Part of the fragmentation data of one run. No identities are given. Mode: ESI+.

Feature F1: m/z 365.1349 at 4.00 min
{"mz": [121.099, 167.071, 173.119, 215.117, 230.907, 233.169, 239.081, 267.167, 269.121, 275.071, 275.191, 291.190, 299.121, 303.920, 309.979, 317.191, 323.086, 334.344, 337.160, 342.177, 345.243, 351.225, 353.194, 357.185, 359.249, 363.185, 363.227, 363.261, 365.140], "RelativeIntensity": [9, 29, 15, 13, 11, 11, 17, 11, 9, 8, 8, 9, 12, 11, 9, 7, 11, 4, 8, 4, 6, 5, 8, 6, 9, 30, 23, 5, 100]}

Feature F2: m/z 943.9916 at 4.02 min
{"mz": [109.065, 161.059, 177.055, 193.079, 232.076, 235.094, 237.160, 240.079, 249.113, 251.075, 273.042, 275.167, 289.081, 289.133, 293.074, 301.098, 323.083, 329.125, 355.127, 363.110, 390.181, 391.140, 413.932, 417.168, 471.144, 490.232, 529.214, 533.311, 588.092, 670.177, 686.884, 733.382, 770.226, 835.471, 851.283, 943.993], "RelativeIntensity": [10, 12, 10, 8, 11, 8, 12, 10, 9, 13, 8, 8, 7, 9, 7, 13, 7, 11, 9, 9, 8, 5, 13, 8, 6, 7, 9, 8, 7, 6, 10, 6, 6, 12, 5, 100]}

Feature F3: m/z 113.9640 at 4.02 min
{"mz": [97.063, 105.939], "RelativeIntensity": [100, 56]}

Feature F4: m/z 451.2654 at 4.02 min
{"mz": [186.107, 231.086, 232.122, 233.087, 235.093, 245.068, 247.122, 249.145, 251.121, 252.840, 253.080, 281.128, 289.170, 293.218, 295.187, 329.066, 335.187, 336.199, 349.192, 350.033, 356.001, 390.083, 391.208, 393.225, 394.240, 396.221, 405.265, 429.158, 431.273, 433.258, 435.240, 435.302, 448.288, 449.249, 451.271], "RelativeIntensity": [5, 4, 8, 4, 5, 4, 5, 8, 7, 3, 5, 5, 6, 6, 3, 6, 17, 7, 5, 4, 4, 3, 3, 9, 7, 7, 6, 7, 6, 6, 2, 6, 5, 23, 100]}

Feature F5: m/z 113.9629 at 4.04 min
{"mz": [97.067, 113.961], "RelativeIntensity": [50, 100]}

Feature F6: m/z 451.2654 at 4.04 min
{"mz": [131.050, 139.036, 185.068, 188.089, 201.046, 234.093, 241.094, 251.132, 251.153, 263.152, 269.051, 271.055, 275.058, 288.156, 307.188, 309.170, 335.181, 336.980, 337.194, 347.184, 348.192, 352.181, 355.215, 359.236, 373.211, 378.196, 391.207, 393.224, 404.065, 410.190, 429.045, 433.241, 435.263, 449.211, 449.257, 451.266], "RelativeIntensity": [6, 8, 4, 6, 8, 9, 4, 5, 5, 5, 7, 3, 7, 3, 4, 5, 19, 7, 5, 6, 4, 8, 5, 6, 7, 6, 4, 5, 4, 4, 5, 11, 6, 6, 20, 100]}

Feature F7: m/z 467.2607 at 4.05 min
{"mz": [121.103, 147.076, 171.098, 181.041, 201.130, 209.112, 210.090, 217.091, 223.087, 226.113, 233.120, 241.141, 249.113, 251.127, 256.135, 265.106, 277.073, 288.150, 293.105, 293.131, 293.187, 294.140, 307.153, 311.166, 325.199, 338.102, 353.100, 355.118, 358.125, 406.021, 429.113, 437.063, 449.246, 464.275, 465.282, 467.262], "RelativeIntensity": [18, 13, 17, 12, 19, 9, 9, 10, 23, 10, 33, 14, 16, 22, 10, 25, 17, 9, 20, 12, 13, 10, 11, 9, 11, 16, 13, 11, 12, 11, 11, 12, 12, 8, 15, 100]}

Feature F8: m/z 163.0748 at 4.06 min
{"mz": [105.035, 106.035, 163.079], "RelativeIntensity": [11, 14, 100]}

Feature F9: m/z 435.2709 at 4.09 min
{"mz": [118.053, 181.059, 183.061, 199.097, 213.072, 231.126, 256.215, 259.166, 266.146, 281.092, 293.142, 297.169, 315.188, 335.198, 339.844, 350.243, 361.096, 377.183, 401.210, 414.114, 419.025, 419.060, 424.304, 433.221, 433.258, 435.273], "RelativeIntensity": [10, 8, 5, 7, 7, 6, 5, 4, 4, 3, 7, 3, 3, 9, 1, 4, 4, 11, 6, 4, 2, 5, 7, 4, 13, 100]}

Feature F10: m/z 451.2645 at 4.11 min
{"mz": [133.097, 193.120, 195.099, 206.972, 225.122, 235.091, 252.127, 261.008, 263.126, 264.128, 293.096, 309.164, 315.182, 319.188, 319.975, 323.235, 334.209, 335.181, 336.201, 349.197, 351.086, 357.163, 361.203, 377.187, 379.213, 391.201, 394.226, 404.013, 405.263, 413.218, 413.269, 432.244, 448.256, 449.257, 449.305, 451.268], "RelativeIntensity": [9, 18, 9, 4, 10, 10, 5, 7, 23, 13, 6, 9, 7, 8, 8, 10, 19, 18, 14, 4, 5, 6, 11, 10, 12, 13, 7, 4, 5, 7, 11, 5, 8, 19, 20, 100]}

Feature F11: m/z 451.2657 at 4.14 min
{"mz": [135.967, 167.109, 206.113, 207.053, 225.104, 249.145, 251.121, 253.179, 261.108, 265.121, 265.156, 268.098, 291.001, 292.147, 293.125, 294.128, 309.170, 311.187, 313.132, 315.094, 321.202, 335.184, 346.108, 350.196, 354.185, 359.244, 391.223, 415.225, 415.257, 430.196, 434.288, 449.252, 451.265], "RelativeIntensity": [5, 10, 6, 6, 5, 6, 32, 5, 12, 7, 8, 10, 6, 7, 2, 10, 21, 9, 6, 6, 5, 6, 7, 8, 9, 7, 7, 9, 4, 8, 9, 30, 100]}

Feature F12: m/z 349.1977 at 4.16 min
{"mz": [102.098, 107.085, 151.107, 155.108, 161.144, 166.131, 173.114, 181.087, 189.109, 195.135, 196.148, 198.117, 213.148, 214.143, 217.089, 220.139, 221.156, 233.152, 259.203, 269.101, 271.115, 277.221, 278.213, 295.229, 303.182, 307.048, 310.152, 313.231, 315.155, 319.202, 330.115, 331.191, 332.223, 335.996, 347.186, 349.196], "RelativeIntensity": [14, 9, 25, 8, 11, 12, 33, 18, 17, 36, 14, 18, 68, 12, 9, 14, 7, 19, 12, 9, 9, 36, 9, 36, 9, 11, 11, 9, 12, 9, 15, 11, 11, 8, 16, 100]}

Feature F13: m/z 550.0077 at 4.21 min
{"mz": [89.060, 115.957, 128.081, 133.969, 137.019, 172.101, 178.083, 183.076, 187.110, 193.082, 199.049, 202.968, 223.132, 229.919, 233.083, 233.151, 237.114, 247.008, 273.167, 294.084, 309.205, 321.929, 323.141, 335.182, 337.196, 394.089, 394.140, 419.241, 450.826, 454.932, 471.476, 527.991, 534.998, 547.042, 547.282, 548.297], "RelativeIntensity": [62, 100, 47, 71, 39, 46, 52, 64, 66, 45, 56, 46, 40, 50, 98, 56, 52, 44, 33, 50, 36, 54, 41, 61, 33, 42, 38, 47, 38, 83, 41, 51, 34, 43, 45, 37]}

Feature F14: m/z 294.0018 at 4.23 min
{"mz": [80.942, 97.065, 180.145, 193.126, 207.971, 208.981, 215.126, 228.017, 229.118, 235.094, 237.041, 251.974, 252.978, 255.231, 258.174, 259.208, 270.981, 277.213, 292.218], "RelativeIntensity": [14, 12, 11, 11, 7, 9, 13, 13, 13, 8, 5, 19, 100, 24, 9, 14, 15, 22, 17]}

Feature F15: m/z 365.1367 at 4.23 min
{"mz": [152.045, 156.990, 163.119, 167.074, 179.000, 195.102, 205.084, 206.131, 222.156, 238.145, 243.109, 245.148, 273.074, 316.751, 319.155, 341.190, 350.113, 351.122, 360.871, 363.202, 365.140], "RelativeIntensity": [11, 17, 9, 29, 10, 10, 17, 9, 11, 17, 10, 8, 13, 6, 10, 8, 14, 10, 10, 22, 100]}

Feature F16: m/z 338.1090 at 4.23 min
{"mz": [109.103, 163.080, 165.025, 212.179, 217.083, 233.113, 251.119, 251.905, 293.210, 312.983, 336.221, 338.107], "RelativeIntensity": [39, 29, 39, 20, 33, 42, 27, 27, 36, 33, 34, 100]}

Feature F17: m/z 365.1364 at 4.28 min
{"mz": [161.135, 167.074, 168.071, 179.094, 191.111, 199.087, 215.144, 268.119, 269.052, 273.290, 279.137, 281.100, 302.990, 307.223, 317.196, 337.205, 338.159, 346.271, 348.316, 349.243, 363.150, 363.179, 363.215, 363.245, 365.133], "RelativeIntensity": [18, 25, 11, 12, 15, 17, 12, 11, 11, 4, 6, 14, 13, 14, 10, 9, 11, 11, 8, 13, 11, 19, 15, 14, 100]}

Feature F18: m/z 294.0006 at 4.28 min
{"mz": [125.052, 133.102, 139.065, 163.118, 165.107, 166.120, 206.985, 207.138, 207.976, 208.982, 209.153, 222.992, 233.026, 233.078, 233.127, 238.110, 250.967, 251.973, 252.974, 254.024, 262.815, 267.097, 269.983, 270.984, 286.944], "RelativeIntensity": [9, 12, 8, 17, 16, 3, 14, 12, 7, 16, 12, 10, 9, 13, 6, 7, 5, 37, 100, 5, 12, 8, 5, 11, 3]}

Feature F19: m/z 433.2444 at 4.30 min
{"mz": [100.852, 131.049, 164.077, 166.048, 194.992, 198.135, 208.085, 209.077, 210.152, 218.092, 223.021, 227.132, 228.136, 229.132, 231.102, 241.139, 245.139, 246.149, 251.046, 262.046, 293.140, 295.138, 303.197, 311.197, 319.149, 327.157, 332.146, 373.134, 382.401, 385.112, 393.292, 414.249, 415.209, 416.218, 417.120], "RelativeIntensity": [5, 18, 14, 11, 19, 17, 12, 15, 15, 10, 15, 34, 34, 13, 7, 19, 100, 9, 5, 20, 18, 13, 17, 13, 15, 18, 9, 11, 4, 10, 29, 18, 23, 11, 9]}

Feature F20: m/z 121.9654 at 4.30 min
{"mz": [103.957, 121.965], "RelativeIntensity": [9, 100]}

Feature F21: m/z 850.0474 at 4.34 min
{"mz": [145.109, 155.984, 183.080, 207.061, 209.082, 227.931, 230.924, 232.066, 246.922, 269.995, 271.899, 297.924, 299.925, 315.157, 345.915, 359.059, 365.195, 411.927, 413.259, 451.969, 469.291, 477.219, 523.952, 543.954, 563.966, 565.307, 634.117, 635.987, 655.973, 675.970, 695.967, 771.985, 808.000, 808.999, 847.525, 850.051], "RelativeIntensity": [4, 2, 2, 5, 3, 5, 3, 3, 5, 2, 3, 3, 5, 3, 3, 4, 3, 5, 3, 2, 3, 3, 5, 6, 9, 3, 3, 3, 4, 18, 3, 3, 100, 11, 2, 50]}

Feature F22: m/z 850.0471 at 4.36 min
{"mz": [175.983, 184.974, 227.927, 235.976, 236.966, 245.935, 246.986, 249.120, 276.976, 297.042, 299.921, 303.134, 328.976, 357.129, 368.974, 408.965, 431.963, 441.992, 451.944, 471.951, 511.133, 535.214, 543.956, 635.955, 655.977, 660.399, 675.986, 676.983, 693.987, 696.992, 741.935, 808.007, 808.993, 809.048, 810.029, 850.051], "RelativeIntensity": [3, 5, 4, 3, 4, 9, 3, 3, 6, 3, 4, 5, 5, 3, 3, 4, 6, 6, 5, 3, 4, 3, 5, 5, 8, 4, 12, 6, 4, 3, 4, 100, 18, 8, 4, 54]}

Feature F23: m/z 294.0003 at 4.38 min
{"mz": [95.085, 123.043, 190.165, 191.149, 199.167, 206.986, 207.986, 208.992, 222.976, 227.956, 234.200, 250.966, 251.981, 252.975, 269.986, 274.071, 276.086, 277.223], "RelativeIntensity": [19, 20, 17, 13, 14, 14, 9, 43, 34, 4, 10, 11, 16, 100, 12, 15, 8, 41]}

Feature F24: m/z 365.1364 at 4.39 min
{"mz": [113.965, 125.101, 165.014, 167.071, 183.058, 183.104, 185.014, 211.201, 237.142, 243.209, 247.130, 272.216, 282.142, 291.151, 303.245, 327.254, 338.120, 342.159, 345.123, 363.171, 363.217, 365.138], "RelativeIntensity": [12, 13, 11, 75, 17, 16, 12, 12, 19, 14, 14, 10, 15, 4, 12, 12, 11, 14, 9, 8, 12, 100]}

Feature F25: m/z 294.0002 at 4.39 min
{"mz": [135.118, 172.097, 195.172, 207.003, 207.987, 208.979, 219.014, 223.168, 224.981, 233.078, 250.961, 251.978, 252.974, 270.981, 271.031, 271.701, 273.111, 277.225, 292.159], "RelativeIntensity": [12, 8, 9, 4, 5, 6, 15, 7, 10, 11, 22, 28, 100, 4, 7, 2, 12, 15, 12]}

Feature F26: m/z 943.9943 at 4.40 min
{"mz": [167.064, 179.069, 185.004, 191.065, 208.061, 234.917, 243.064, 245.077, 304.127, 335.133, 341.124, 352.087, 400.167, 406.084, 419.275, 420.993, 433.945, 440.052, 467.200, 497.263, 501.089, 537.185, 558.202, 561.210, 570.231, 635.371, 679.279, 706.249, 726.255, 773.291, 897.220, 907.301, 934.028, 942.354, 943.988], "RelativeIntensity": [8, 11, 13, 13, 10, 11, 14, 11, 8, 11, 12, 9, 10, 9, 12, 10, 9, 8, 8, 7, 7, 5, 7, 4, 7, 8, 7, 7, 6, 4, 11, 6, 6, 11, 100]}

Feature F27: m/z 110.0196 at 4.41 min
{"mz": [101.953], "RelativeIntensity": [100]}

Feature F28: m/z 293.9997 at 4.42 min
{"mz": [99.041, 101.062, 111.080, 137.135, 169.121, 181.107, 193.123, 195.115, 206.987, 208.980, 210.127, 211.172, 224.134, 229.026, 232.075, 250.969, 251.976, 252.977, 269.084, 269.986, 270.992, 278.174, 294.002], "RelativeIntensity": [15, 14, 11, 10, 11, 4, 9, 7, 18, 13, 14, 11, 10, 16, 15, 20, 40, 100, 13, 7, 13, 3, 5]}

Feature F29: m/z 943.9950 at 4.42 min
{"mz": [117.070, 209.082, 234.135, 235.097, 265.116, 269.074, 276.171, 287.128, 294.180, 297.155, 301.097, 331.118, 352.045, 374.071, 379.100, 385.118, 397.170, 427.039, 435.202, 439.066, 458.188, 476.164, 482.147, 511.105, 563.067, 601.111, 621.205, 629.951, 639.331, 641.200, 669.181, 697.221, 699.251, 881.281, 941.557, 943.995], "RelativeIntensity": [9, 8, 6, 12, 8, 9, 7, 6, 10, 9, 6, 6, 6, 10, 8, 7, 11, 5, 5, 10, 7, 6, 12, 9, 9, 8, 7, 8, 7, 10, 6, 6, 8, 6, 6, 100]}

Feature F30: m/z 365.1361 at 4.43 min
{"mz": [93.069, 99.047, 107.081, 119.080, 123.042, 167.075, 178.141, 182.960, 206.050, 231.129, 235.163, 237.814, 239.164, 267.163, 271.995, 278.082, 283.169, 285.176, 289.138, 291.152, 297.029, 297.848, 300.133, 305.135, 319.138, 329.220, 339.203, 347.216, 361.254, 362.970, 363.173, 365.139], "RelativeIntensity": [7, 10, 6, 8, 10, 26, 2, 9, 3, 5, 5, 4, 8, 7, 4, 7, 6, 10, 6, 4, 7, 2, 4, 7, 9, 6, 11, 7, 5, 4, 4, 100]}

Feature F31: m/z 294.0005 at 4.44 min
{"mz": [121.096, 189.026, 207.983, 208.985, 209.120, 215.146, 223.984, 224.982, 235.127, 250.974, 251.975, 252.125, 252.975, 269.984, 276.157, 277.220, 287.995, 288.907, 289.169, 290.977], "RelativeIntensity": [10, 5, 32, 55, 13, 11, 13, 8, 12, 9, 28, 15, 100, 9, 15, 15, 9, 16, 10, 4]}

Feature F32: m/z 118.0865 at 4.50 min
{"mz": [116.969, 118.086], "RelativeIntensity": [13, 100]}

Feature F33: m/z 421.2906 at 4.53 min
{"mz": [95.089, 156.108, 184.073, 222.088, 245.139, 251.165, 257.192, 265.103, 287.993, 302.109, 303.191, 333.245, 354.178, 359.218, 363.241, 364.141, 376.211, 381.111, 401.255, 403.286, 418.160, 419.163, 419.242, 419.271, 421.290], "RelativeIntensity": [10, 4, 5, 6, 6, 7, 4, 6, 5, 5, 6, 4, 7, 7, 5, 4, 3, 5, 2, 17, 2, 1, 11, 26, 100]}

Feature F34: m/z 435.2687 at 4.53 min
{"mz": [111.083, 143.108, 165.953, 166.097, 167.105, 177.059, 204.112, 209.075, 227.031, 227.130, 249.150, 251.154, 263.093, 277.144, 280.984, 300.155, 331.185, 335.179, 337.104, 347.190, 349.002, 353.182, 357.198, 376.213, 379.189, 398.215, 403.238, 417.160, 419.271, 433.242, 435.268], "RelativeIntensity": [2, 6, 2, 6, 5, 5, 7, 7, 3, 5, 2, 4, 4, 4, 2, 5, 8, 6, 4, 5, 5, 7, 5, 3, 5, 8, 7, 5, 1, 12, 100]}

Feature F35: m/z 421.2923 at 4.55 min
{"mz": [117.088, 151.071, 245.150, 252.968, 264.195, 282.138, 300.101, 305.170, 322.083, 337.108, 338.202, 355.967, 357.174, 357.229, 357.872, 361.164, 369.124, 377.209, 379.017, 383.248, 387.137, 403.239, 403.276, 418.234, 419.226, 419.279, 419.501, 421.289], "RelativeIntensity": [2, 1, 4, 5, 4, 2, 4, 5, 1, 2, 3, 2, 3, 2, 2, 2, 2, 3, 3, 3, 5, 2, 8, 1, 3, 26, 1, 100]}

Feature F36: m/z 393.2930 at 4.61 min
{"mz": [149.019, 227.081, 241.061, 267.166, 272.096, 277.208, 284.883, 285.087, 289.213, 299.221, 301.174, 309.156, 313.924, 325.135, 329.173, 333.231, 337.085, 345.191, 351.160, 352.853, 357.239, 362.801, 368.192, 368.221, 369.176, 372.743, 373.970, 377.265, 378.316, 391.227], "RelativeIntensity": [41, 45, 70, 71, 23, 48, 33, 52, 45, 58, 100, 45, 24, 78, 29, 54, 74, 37, 60, 86, 58, 41, 48, 67, 54, 23, 86, 75, 67, 81]}

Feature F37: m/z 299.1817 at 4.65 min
{"mz": [119.084, 123.110, 157.044, 181.120, 183.109, 183.140, 185.151, 189.159, 240.939, 257.246, 275.251, 282.255, 299.184], "RelativeIntensity": [7, 7, 5, 5, 6, 9, 4, 4, 4, 12, 5, 4, 100]}

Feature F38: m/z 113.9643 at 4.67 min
{"mz": [108.954, 113.964], "RelativeIntensity": [40, 100]}

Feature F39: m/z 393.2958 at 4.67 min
{"mz": [121.100, 127.967, 149.022, 149.130, 155.071, 167.034, 189.127, 191.105, 191.197, 219.096, 231.171, 283.157, 289.176, 295.222, 318.163, 325.208, 327.172, 329.172, 330.181, 330.941, 333.201, 346.227, 348.197, 349.166, 349.239, 351.041, 352.176, 357.054, 357.202, 359.218, 377.258, 378.323, 391.170, 391.240, 391.282, 393.296], "RelativeIntensity": [7, 8, 11, 9, 10, 11, 10, 7, 3, 6, 5, 3, 11, 10, 3, 7, 8, 3, 9, 6, 7, 7, 11, 7, 5, 7, 5, 8, 6, 4, 11, 8, 6, 8, 5, 100]}

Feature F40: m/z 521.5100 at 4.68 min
{"mz": [137.058, 143.108, 155.990, 165.127, 168.978, 221.156, 234.146, 245.135, 251.160, 261.111, 261.142, 261.180, 273.147, 277.180, 278.106, 299.111, 317.115, 320.183, 334.116, 337.104, 349.194, 387.228, 403.208, 409.127, 419.274, 423.200, 434.928, 448.043, 461.281, 463.309, 474.979, 498.961, 503.285, 505.290, 519.249, 519.330], "RelativeIntensity": [27, 52, 34, 38, 34, 28, 36, 43, 25, 33, 25, 26, 30, 37, 25, 38, 39, 25, 34, 19, 34, 27, 30, 28, 25, 31, 27, 45, 45, 31, 37, 30, 38, 22, 75, 100]}

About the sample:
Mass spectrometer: maXis
Study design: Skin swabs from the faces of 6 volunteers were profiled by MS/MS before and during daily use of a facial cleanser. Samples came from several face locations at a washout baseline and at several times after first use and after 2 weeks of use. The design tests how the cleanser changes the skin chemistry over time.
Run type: blank
Title: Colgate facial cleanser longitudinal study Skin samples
